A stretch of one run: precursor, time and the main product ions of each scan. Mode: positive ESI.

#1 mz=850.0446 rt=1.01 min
850.0510|14; 812.6105|10; 810.0016|12; 808.9982|31; 808.0002|100
805.4142|9; 782.5054|9; 782.4332|11; 731.6556|11; 675.9758|9
602.5402|11; 542.5888|9; 536.6642|10; 487.8792|11; 482.7074|9
480.0252|11; 460.9975|12; 411.9364|10; 347.0020|11; 235.9120|13
216.0972|12; 181.0729|11

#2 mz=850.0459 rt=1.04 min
810.1262|13; 809.0084|28; 808.0672|18; 807.9974|100; 790.3826|11
675.9650|10; 655.0075|14; 558.6017|9; 483.7606|14; 467.7186|9
462.7204|8; 436.8530|9; 432.6873|8; 428.6856|9; 398.6701|10
385.8318|11; 384.2131|12; 359.9478|9; 337.1416|13; 204.0578|10
189.0528|10; 75.9835|11

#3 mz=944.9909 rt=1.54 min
938.6230|48; 842.4728|81; 800.5584|84; 795.7734|98; 791.4781|63
786.4083|75; 780.4381|92; 726.4652|100; 724.4734|56; 697.1328|73
664.5147|52; 641.7457|66; 626.5977|83; 557.6295|70; 551.7351|77
495.0492|58; 396.7830|69; 368.9072|91; 266.0202|56; 200.8475|72
190.0572|69; 180.1459|89

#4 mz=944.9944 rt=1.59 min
944.9915|62; 942.0858|42; 933.9397|50; 846.3781|40; 782.3837|38
769.0073|100; 716.5233|44; 709.1936|51; 702.5232|56; 700.4857|46
678.6506|47; 593.7988|46; 543.6545|38; 519.7924|51; 445.0303|73
410.2678|53; 403.2238|54; 382.6911|40; 363.9377|54; 356.7530|47
280.8305|45; 96.9214|90

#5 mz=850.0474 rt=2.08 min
850.0367|7; 809.9846|9; 809.0103|9; 808.9933|14; 807.9963|100
793.2296|12; 761.6214|8; 667.2180|8; 641.8565|12; 640.8295|7
563.9847|7; 548.8253|11; 547.0199|8; 520.7670|8; 470.4438|7
468.9015|10; 450.9712|9; 416.8449|7; 368.9683|8; 351.9370|12
239.2364|8; 113.0218|10

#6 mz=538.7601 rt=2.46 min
491.1469|10; 481.1842|16; 463.1681|12; 462.2829|10; 444.1750|11
395.6828|11; 378.9397|11; 349.1997|11; 336.8531|11; 312.1210|12
311.1595|13; 252.9562|11; 252.1340|13; 245.1337|14; 244.1270|100
209.1149|12; 203.0622|11; 156.0827|13; 155.0810|18; 139.0978|13
116.8599|15; 81.0344|14

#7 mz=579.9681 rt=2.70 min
529.2709|17; 487.7621|26; 480.2429|19; 449.2800|16; 439.2535|18
428.7102|15; 410.1107|15; 390.7045|18; 390.2135|16; 388.1860|15
380.1881|17; 365.7108|20; 337.1014|14; 323.1779|15; 310.1820|19
294.6786|19; 252.1351|19; 244.1322|46; 155.0822|80; 129.1292|15
127.0870|100; 93.0354|18

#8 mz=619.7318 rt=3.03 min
575.2955|40; 559.2371|45; 463.1982|42; 455.2002|42; 397.1780|58
380.1791|40; 340.2039|37; 297.1548|79; 278.1220|43; 256.1342|47
228.0343|47; 227.1214|56; 226.1175|100; 198.1198|43; 186.0866|38
185.0936|46; 157.0981|86; 155.0825|43; 115.0885|55; 101.0708|81
87.0546|43; 86.0965|36

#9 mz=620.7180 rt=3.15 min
584.2183|41; 571.2313|41; 559.3400|38; 559.2357|100; 556.2321|40
532.7391|39; 488.0465|42; 437.1650|44; 409.1629|63; 378.1666|39
345.1902|44; 345.1419|64; 341.1395|42; 328.1146|68; 312.1556|52
309.2413|38; 299.1696|42; 265.1264|41; 247.0812|45; 226.0815|48
199.0684|41; 155.1183|42

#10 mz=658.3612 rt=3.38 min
658.3537|7; 642.3428|8; 544.2717|11; 519.8007|7; 519.3003|8
483.2625|6; 481.2893|14; 435.7653|8; 435.2517|23; 397.2229|6
387.2271|9; 386.7220|19; 373.2307|5; 372.7265|7; 368.1994|6
363.1982|7; 338.7000|5; 338.1999|8; 281.1316|6; 280.1356|12
279.1334|100; 226.2518|5

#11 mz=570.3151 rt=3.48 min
570.3172|100; 556.2083|7; 489.6945|6; 477.2115|7; 475.0817|6
452.2303|7; 411.3113|6; 405.2222|6; 403.9826|7; 374.2105|6
372.0334|7; 257.1278|6; 251.1197|8; 250.1126|7; 233.0901|6
197.1209|6; 153.1390|6; 151.1187|6; 141.0719|7; 134.9953|5
128.0809|7; 118.0838|6

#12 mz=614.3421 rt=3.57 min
614.3426|100; 567.2656|12; 543.3530|11; 517.2301|10; 485.2526|10
433.7464|10; 422.1581|9; 372.0907|12; 355.1613|11; 348.0581|9
311.0474|9; 307.0182|13; 286.2260|10; 244.1252|9; 226.1141|10
211.1464|13; 178.1238|9; 162.0014|11; 126.0552|15; 110.0678|9
90.0626|12; 86.0947|11

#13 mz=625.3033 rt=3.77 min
623.0258|43; 622.8066|12; 622.0288|100; 564.2589|13; 558.0148|12
539.9966|13; 511.7701|10; 444.4645|11; 444.2383|15; 411.9971|9
337.1539|14; 336.1567|34; 319.1315|15; 318.1451|10; 279.1323|51
238.1156|11; 234.1324|9; 233.1266|11; 221.1351|12; 185.0157|11
156.0829|13; 103.0751|11

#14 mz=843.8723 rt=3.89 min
843.8835|18; 770.3031|4; 680.2672|4; 671.3477|4; 651.5170|4
641.1920|5; 548.2481|5; 541.2238|6; 487.7651|4; 472.2047|4
455.1687|5; 451.1992|4; 444.9086|5; 443.2539|5; 328.2190|11
306.1064|4; 248.0764|4; 231.1556|6; 230.1566|16; 229.1526|100
148.0843|4; 89.9099|5

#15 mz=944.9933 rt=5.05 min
944.9792|100; 867.9815|62; 731.0053|61; 718.8291|62; 611.8373|70
567.0955|65; 542.8622|58; 519.1807|70; 377.0616|66; 337.1708|79
323.1354|62; 260.1040|64; 233.1387|66; 207.0618|60; 199.1776|57
167.0815|61; 158.0834|62; 140.1149|70; 132.0779|76; 121.0857|61
113.0662|62; 110.0762|66

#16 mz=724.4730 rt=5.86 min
681.2423|12; 620.0467|11; 455.8985|11; 455.2111|12; 450.1991|11
438.1959|25; 437.2447|16; 437.1910|100; 414.0371|15; 396.2012|17
345.1483|12; 338.9654|11; 329.1810|12; 313.0033|11; 308.7623|14
290.8182|13; 285.1342|17; 241.1054|11; 233.0871|17; 168.0328|15
155.0697|29; 110.0720|14

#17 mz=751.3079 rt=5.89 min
619.8242|15; 527.1240|10; 522.9107|11; 439.1996|10; 438.1946|13
437.1918|100; 414.8668|11; 409.0005|17; 365.8174|11; 345.9439|11
337.1115|15; 336.1169|12; 328.0028|11; 315.0254|14; 231.0884|11
209.1323|11; 209.0719|9; 205.9563|11; 175.1044|11; 141.1002|9
121.0792|11; 91.0577|14

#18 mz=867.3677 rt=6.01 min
819.0110|10; 787.9703|10; 760.7058|11; 751.8387|10; 692.7468|11
688.9587|11; 643.9888|12; 594.2446|12; 588.8537|12; 541.7234|12
474.0468|9; 456.1695|11; 454.1738|37; 453.2595|10; 453.1652|100
438.1987|17; 437.1909|14; 303.1158|14; 258.9384|12; 239.1350|11
199.1804|9; 86.0966|15

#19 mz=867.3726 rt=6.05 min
818.1125|3; 805.3636|3; 693.0817|3; 563.1024|3; 537.3416|4
456.1490|5; 455.1694|12; 454.1686|23; 453.2623|3; 453.1662|100
437.1923|9; 414.1787|3; 393.2510|3; 353.9388|3; 229.0019|3
202.9830|3; 178.0947|3; 174.9466|4; 173.1318|3; 160.0968|3
136.0751|4; 120.0838|3

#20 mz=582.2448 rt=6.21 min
455.8939|12; 440.7043|14; 439.2058|22; 438.1964|20; 437.2567|14
437.1898|100; 423.8710|9; 381.8862|9; 362.9748|10; 337.1020|12
326.1438|10; 325.9715|13; 303.1234|11; 293.0359|10; 289.9542|10
281.1368|10; 273.9604|11; 263.0552|13; 233.1968|13; 168.0327|10
121.1031|14; 89.0636|17

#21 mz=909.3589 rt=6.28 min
714.1463|6; 659.0836|7; 551.1282|7; 515.2833|6; 509.1364|9
499.1633|6; 497.1436|7; 496.1618|6; 495.1518|18; 492.1371|9
439.1989|13; 438.1936|34; 437.1934|100; 371.2016|7; 367.2101|7
361.8434|6; 240.2767|7; 148.0697|8; 132.0847|9; 120.0816|6
104.0603|6; 103.0569|7

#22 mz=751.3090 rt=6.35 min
519.1670|3; 444.4810|3; 439.1944|3; 438.1964|38; 437.1932|100
436.0473|3; 418.3561|3; 379.0366|3; 339.8883|3; 338.3837|3
338.2960|3; 338.1084|28; 337.1399|3; 337.1048|79; 336.8460|3
307.9071|3; 303.1122|3; 301.1392|3; 272.2883|4; 211.9734|4
199.0009|3; 192.1209|4

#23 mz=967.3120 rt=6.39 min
921.9917|8; 565.7751|8; 558.2820|9; 555.1816|8; 554.2574|8
551.1273|11; 551.0973|10; 531.1244|8; 529.1382|7; 511.1099|12
474.2152|8; 438.1983|25; 437.1931|100; 390.0877|9; 336.9334|10
318.1483|9; 297.8743|9; 274.1217|9; 187.1062|10; 171.1053|9
164.0674|9; 119.0881|8

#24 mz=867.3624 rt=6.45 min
829.9760|21; 731.3116|12; 692.8984|12; 597.1118|12; 558.3340|12
537.8530|14; 489.1447|12; 455.1678|12; 455.0118|14; 454.1670|29
453.2064|12; 453.1660|60; 452.2598|13; 452.2156|44; 451.2071|100
437.2769|12; 437.1917|80; 323.1600|13; 280.1313|13; 187.1552|15
176.0658|13; 159.0847|13

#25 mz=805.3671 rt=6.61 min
678.1425|10; 667.8852|8; 642.7880|8; 605.1628|10; 574.2227|9
490.8823|8; 440.1911|10; 438.1975|56; 437.2639|13; 437.1917|100
427.0980|8; 399.0032|8; 392.1987|10; 357.1920|9; 340.0090|9
313.9709|8; 259.9435|8; 197.1681|11; 183.8331|9; 134.9997|10
119.0859|8; 118.9471|8

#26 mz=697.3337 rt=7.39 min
694.4374|8; 503.3100|8; 419.1827|51; 409.1007|10; 408.9641|8
402.9841|11; 393.0143|10; 367.1567|10; 363.1189|8; 357.8952|10
331.0844|8; 324.9818|12; 312.1105|8; 302.1484|16; 301.1390|100
281.0102|9; 254.9805|8; 231.0607|9; 189.0336|8; 142.9456|12
131.1087|10; 119.8965|11

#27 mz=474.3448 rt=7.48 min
474.3446|100; 442.6555|25; 428.3151|28; 413.1920|32; 355.1551|30
325.0463|32; 310.3045|25; 307.1087|34; 305.1575|35; 286.8957|29
278.1152|26; 247.1691|24; 236.9634|28; 189.0117|48; 184.9831|36
176.0604|29; 156.0703|27; 135.0044|24; 129.0614|41; 119.0838|34
109.1002|48; 95.0828|30

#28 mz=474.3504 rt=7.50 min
474.3472|100; 471.8766|22; 434.1732|17; 417.0359|22; 371.1559|26
362.9070|22; 357.2301|31; 338.9875|36; 331.2220|16; 325.1433|24
307.1089|22; 304.1342|30; 298.9597|23; 274.0988|19; 252.9501|22
251.0409|22; 242.9124|24; 194.9333|22; 164.9242|18; 161.0162|19
155.0168|35; 133.0025|22

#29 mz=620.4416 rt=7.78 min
620.4406|100; 550.8809|15; 545.2684|15; 541.0057|23; 540.0046|32
503.2342|16; 502.6859|13; 415.9605|16; 351.9482|13; 315.1840|16
311.9561|14; 293.1007|14; 288.9161|16; 247.9261|15; 247.0565|19
246.9223|17; 200.8250|15; 177.1092|14; 145.9391|17; 125.9972|17
105.9854|16; 83.0854|17

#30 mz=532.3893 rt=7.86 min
532.3911|100; 530.5526|8; 526.0155|10; 489.6638|8; 487.3439|9
484.3687|13; 454.9272|10; 434.7616|10; 429.7112|9; 427.3122|9
418.9989|8; 385.3128|8; 362.2447|7; 338.1060|10; 330.9110|9
265.1683|8; 239.1689|9; 225.0364|10; 196.8615|8; 177.1108|11
176.0606|8; 171.0119|9

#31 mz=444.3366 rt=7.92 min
444.3369|100; 442.5389|10; 442.4887|8; 441.9912|8; 438.7957|8
400.1960|8; 385.2583|7; 342.9630|7; 314.3062|7; 304.1967|7
301.1464|8; 279.2339|7; 262.1343|7; 261.1308|37; 242.1417|8
226.9401|8; 177.0644|8; 162.0192|9; 147.1135|8; 137.0541|10
125.0641|7; 80.9486|9

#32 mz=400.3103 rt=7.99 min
400.3106|100; 382.2945|9; 381.2729|17; 327.0745|9; 320.1585|9
311.2859|20; 297.2983|10; 274.9419|15; 250.9527|13; 229.9324|11
217.1080|12; 175.0212|16; 166.0826|6; 147.0893|14; 141.9918|12
138.1032|15; 134.0361|12; 133.8544|11

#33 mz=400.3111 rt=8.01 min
400.3073|100; 381.1912|20; 379.2531|15; 349.2532|18; 312.2966|37
311.2927|23; 283.2640|20; 231.0821|29; 218.9939|21; 213.1093|23
210.0473|30; 190.1146|23; 175.0201|56; 165.1437|16

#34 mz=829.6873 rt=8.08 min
685.4514|10; 673.7036|14; 666.9664|12; 643.5901|11; 466.2793|10
448.9261|13; 447.1378|11; 314.7834|11; 288.9128|10; 282.0609|11
278.9106|11; 270.9854|12; 246.1077|14; 234.1413|14; 185.0798|12
184.0748|100; 163.0988|14; 140.0654|10; 135.0040|12; 128.1507|16
104.0096|11; 98.9911|13

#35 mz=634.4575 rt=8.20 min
634.4567|100; 627.0458|10; 555.0227|13; 548.0294|12; 515.1527|10
512.8497|11; 444.9799|15; 430.8698|12; 360.7138|13; 347.1650|12
343.0438|11; 288.0721|10; 283.1805|12; 256.9589|11; 247.0161|10
226.1351|12; 208.8908|11; 207.0217|13; 184.0759|11; 175.0938|13
147.0001|13; 90.9780|14

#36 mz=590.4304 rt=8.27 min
590.4296|100; 458.3507|23; 422.6648|31; 411.0935|18; 386.9689|21
379.3656|21; 337.1070|69; 334.2170|21; 331.9930|30; 331.9640|31
296.8529|19; 293.9897|26; 291.2387|33; 254.8251|19; 254.0482|21
236.9237|20; 216.9250|20; 162.0495|19; 152.9938|29; 134.0246|26
118.0967|22; 89.0618|23

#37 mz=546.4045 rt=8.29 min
546.4022|100; 543.7977|7; 520.3223|11; 489.9800|7; 460.4169|9
374.9066|7; 371.1555|8; 370.2484|7; 349.1900|10; 344.1416|9
336.9698|8; 310.2799|7; 263.1165|9; 216.9512|8; 216.9190|13
184.9777|9; 174.0536|9; 158.9668|8; 135.0044|23; 133.0643|8
87.9770|9; 76.0736|10

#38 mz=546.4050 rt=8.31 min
546.4072|100; 544.5396|19; 518.7997|22; 483.8651|22; 428.2450|32
367.7815|17; 343.2312|21; 312.1771|26; 303.9189|23; 292.9508|31
285.1674|25; 279.9614|26; 256.0513|25; 242.8409|21; 233.0899|21
176.0577|19; 162.9972|20; 150.0160|21; 135.0852|27; 135.0067|29
119.0837|40; 87.9732|20

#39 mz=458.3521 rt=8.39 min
458.3517|100; 453.2793|8; 443.0031|13; 438.2961|13; 403.3916|13
379.0484|10; 371.9453|9; 367.0923|12; 331.2093|13; 325.3046|12
325.2150|11; 296.3258|9; 257.7275|8; 239.0275|9; 215.0670|11
210.0158|11; 168.0380|11; 149.1336|10; 134.9999|12; 121.1055|15
119.0839|11; 105.0767|13

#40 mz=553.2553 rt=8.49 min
553.2549|100; 551.6375|5; 507.7263|5; 420.1799|5; 419.1806|9
373.2115|5; 361.9421|6; 334.9008|5; 309.1398|5; 287.1216|6
237.1503|7; 234.9909|5; 229.0020|6; 227.0838|5; 198.9561|6
195.1722|6; 186.0609|6; 178.8942|5; 162.0521|7; 120.0941|7
109.1065|8; 98.0579|7

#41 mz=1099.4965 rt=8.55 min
691.3075|2; 572.2377|3; 571.2316|18; 570.2318|41; 569.2300|100
553.2574|2

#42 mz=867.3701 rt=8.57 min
752.7716|11; 724.4474|10; 692.3246|16; 692.3165|21; 691.3132|46
627.5193|10; 556.2944|10; 555.2589|21; 554.2603|28; 553.3176|9
553.2548|100; 530.8413|12; 519.2490|12; 465.7306|9; 418.7062|9
376.8689|11; 370.2910|9; 337.1010|12; 332.3230|11; 318.0601|11
234.0229|10; 204.1091|13

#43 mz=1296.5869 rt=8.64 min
1285.2935|4; 805.3363|5; 678.2916|4; 677.2985|8; 675.2461|5
661.2958|17; 660.9181|5; 660.2921|35; 659.2863|100; 659.0980|5
657.3443|5; 655.3388|5; 654.3230|7; 640.3160|7; 639.3082|16
638.3043|13; 637.3063|29; 607.7000|6; 531.9597|4; 466.9026|5
396.0909|5; 233.0236|7

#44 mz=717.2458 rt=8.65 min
717.2414|15; 715.3751|13; 714.7426|12; 677.3030|13; 660.2880|25
659.2897|100; 637.7493|13; 616.2665|18; 614.2574|13; 562.4994|15
358.7688|12; 343.0405|14; 280.7308|14; 280.2614|13; 270.9716|14
250.0720|16; 190.0766|13; 188.1194|13; 151.0137|18; 102.0947|16
83.0620|12; 80.9454|14

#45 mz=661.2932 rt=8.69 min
661.2911|23; 659.2848|100; 642.3201|11; 593.3242|7; 543.0104|8
491.1560|6; 463.2283|8; 439.3537|6; 425.9079|8; 391.1566|6
377.1658|9; 337.1063|10; 291.9041|7; 265.2104|7; 249.9366|7
248.9884|8; 238.9383|7; 226.9519|7; 220.9518|7; 177.0881|7
135.0807|7; 119.0838|9

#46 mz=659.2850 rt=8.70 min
659.2886|100; 656.9684|7; 655.7920|8; 638.3000|8; 584.2852|7
583.2355|12; 582.2488|10; 577.8307|7; 551.3531|8; 548.2767|7
469.1077|9; 406.9932|7; 362.8619|7; 302.9361|7; 266.1243|7
235.9581|7; 224.0149|7; 175.0414|8; 138.9035|7; 130.0572|8
125.0708|9; 70.9997|7

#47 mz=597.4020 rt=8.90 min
594.4148|6; 502.9626|7; 477.2555|7; 425.3219|6; 412.2315|7
310.3100|6; 310.1895|8; 310.1649|7; 292.1593|11; 274.1501|6
220.1792|20; 219.1740|100; 212.0026|11; 203.1440|23; 201.1465|7
201.1211|13; 171.1160|8; 166.0342|7; 149.0197|8; 145.0689|7
141.8309|6; 77.8929|8

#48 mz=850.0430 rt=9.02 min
791.5931|8; 681.7623|10; 645.6302|9; 584.7613|11; 485.8448|8
469.3544|9; 465.9111|10; 421.3546|8; 420.7387|8; 397.3620|9
377.2551|12; 356.6709|10; 285.2386|8; 285.2017|9; 226.9462|9
224.0150|9; 184.0739|100; 183.9818|10; 156.9261|10; 146.9866|8
144.0317|9; 112.0246|8

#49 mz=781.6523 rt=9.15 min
617.0166|7; 446.3736|7; 425.3496|13; 424.3477|24; 423.4217|7
423.3413|100; 382.3104|11; 381.2500|6; 381.1957|6; 361.2769|6
305.8632|7; 289.3525|6; 284.9196|6; 268.9628|7; 242.8499|6
216.9211|9; 184.0788|6; 176.1372|7; 162.9975|6; 151.0113|6
133.0897|6; 82.9442|8

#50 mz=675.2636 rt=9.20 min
675.2625|100; 655.4252|12; 655.2762|22; 580.3706|11; 562.4095|13
547.1599|13; 514.1654|11; 512.9626|11; 441.1015|15; 408.1476|22
407.1419|36; 396.1540|12; 387.1530|12; 385.7813|11; 320.2619|12
314.7750|12; 254.8920|12; 221.0997|13; 201.1041|14; 184.0760|13
176.0659|11; 176.0290|11

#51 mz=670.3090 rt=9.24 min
655.2827|17; 654.2826|58; 653.4725|11; 653.2810|81; 599.2211|18
598.2251|40; 597.2189|100; 542.1692|14; 541.1527|23; 414.0496|9
409.0643|13; 329.0907|43; 327.9418|13; 317.8545|10; 307.0011|10
241.0479|10; 239.1136|11; 239.0460|13; 174.0407|9; 104.0077|10
99.0240|9; 91.0558|12

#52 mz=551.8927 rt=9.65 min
550.0557|60; 425.0017|69; 364.2640|63; 355.8000|64; 332.1778|61
254.1373|100; 252.1207|100; 251.0850|72; 250.9307|73; 236.1337|81
234.1080|68; 221.1173|72; 177.1225|76; 176.0806|65; 148.9346|69
144.0779|94; 142.0226|83; 124.0789|95; 107.9654|89; 100.1138|61
100.0760|60; 92.0792|67

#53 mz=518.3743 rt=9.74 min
515.3482|11; 474.3119|13; 473.3131|10; 418.2566|12; 417.3158|7
417.2534|62; 363.1998|14; 362.1937|27; 361.1944|100; 325.7277|7
305.1729|6; 305.1297|44; 286.0243|7; 255.1203|7; 249.0631|12
215.1252|7; 196.8568|7; 177.0668|7; 176.0643|8; 134.9998|7
126.0820|7; 83.0854|7

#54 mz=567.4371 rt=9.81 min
426.8281|13; 310.3073|16; 291.2020|14; 282.2778|14; 267.1394|22
266.1407|56; 265.9981|14; 249.1297|17; 248.1286|100; 230.1147|18
221.1147|14; 220.1325|55; 202.1281|26; 177.0890|52; 174.1202|15
158.1012|14; 147.1185|15; 135.0070|14; 130.1094|15; 119.0515|14
97.0782|15; 83.0892|13

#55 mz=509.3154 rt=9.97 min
509.3149|100; 507.1895|7; 501.3862|7; 492.5631|8; 467.2637|7
448.8680|7; 429.9714|7; 378.2029|14; 328.0140|7; 320.1092|8
298.3401|11; 274.8040|7; 249.2555|8; 235.2076|9; 221.1531|8
206.8963|8; 184.8913|9; 176.0648|14; 168.0408|10; 133.0853|8
104.0138|12; 82.9461|8

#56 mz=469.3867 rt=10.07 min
469.3858|100; 467.2933|13; 467.2417|9; 461.3051|9; 295.8949|11
291.8567|13; 280.1647|12; 264.0721|12; 235.0183|12; 217.9218|9
216.1295|10; 184.9832|11; 184.8905|30; 173.0194|10; 168.9928|16
162.9898|11; 158.0335|10; 151.0161|11; 132.0049|11; 107.9654|11
96.9234|14; 90.9762|9

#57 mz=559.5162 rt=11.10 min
559.5125|100; 379.1761|12; 298.0393|14; 298.0153|11; 265.1651|13
256.9112|14; 233.0268|17; 229.9024|11; 226.9448|13; 224.8874|12
218.9236|11; 198.8664|15; 191.0644|11; 184.8914|12; 178.9022|11
168.0329|12; 167.0423|11; 147.0146|13; 128.9531|12; 107.9687|19
104.0080|15; 90.9782|11

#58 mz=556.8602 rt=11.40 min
440.9720|54; 337.1162|60; 318.7765|58; 301.8056|55; 280.9538|54
272.9614|52; 271.9373|53; 256.8124|59; 254.8202|60; 253.1367|61
242.8536|71; 226.9518|62; 219.9306|67; 216.9135|100; 188.9244|65
176.0648|66; 147.0291|55; 135.0022|65; 132.9819|67; 131.0360|67
120.0033|55; 90.9856|61

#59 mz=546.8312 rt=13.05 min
512.2833|56; 403.2522|42; 372.8317|50; 357.0313|55; 295.8993|55
287.9712|43; 279.0779|44; 234.0170|47; 226.9489|66; 218.9267|53
218.0774|40; 216.9868|44; 216.9221|68; 190.0218|44; 184.9780|48
182.8886|43; 158.9667|100; 155.9638|42; 147.0139|49; 124.0791|49
104.0071|50; 56.0829|48

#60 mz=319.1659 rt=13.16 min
319.1663|100; 302.1505|10; 278.1444|15; 276.1230|9; 261.1170|10
243.0082|8; 238.1028|11; 237.9588|10; 237.1469|14; 237.1114|35
236.1087|10; 230.1372|12; 226.0571|8; 213.1141|41; 212.1092|10
211.1001|12; 201.1630|8; 184.8877|14; 176.0052|8; 166.0671|9
144.0647|11; 137.1120|8

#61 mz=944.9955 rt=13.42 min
945.0009|100; 943.2070|59; 914.8995|39; 895.4861|42; 880.8591|54
880.4285|47; 874.1402|52; 860.5580|41; 839.5198|57; 776.5765|45
771.7093|44; 722.5527|38; 719.6221|42; 694.6460|46; 551.2534|58
541.2875|48; 516.7502|43; 450.8481|49; 343.1550|59; 326.1363|42
86.0984|63; 80.9484|65

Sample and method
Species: Homo sapiens
Instrument: maXis
Sample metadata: method: C18 reversed-phase, positive ESI, maXis qTOF; material: mouth rinse
Project: Cross Sectional CF Sputum Samples
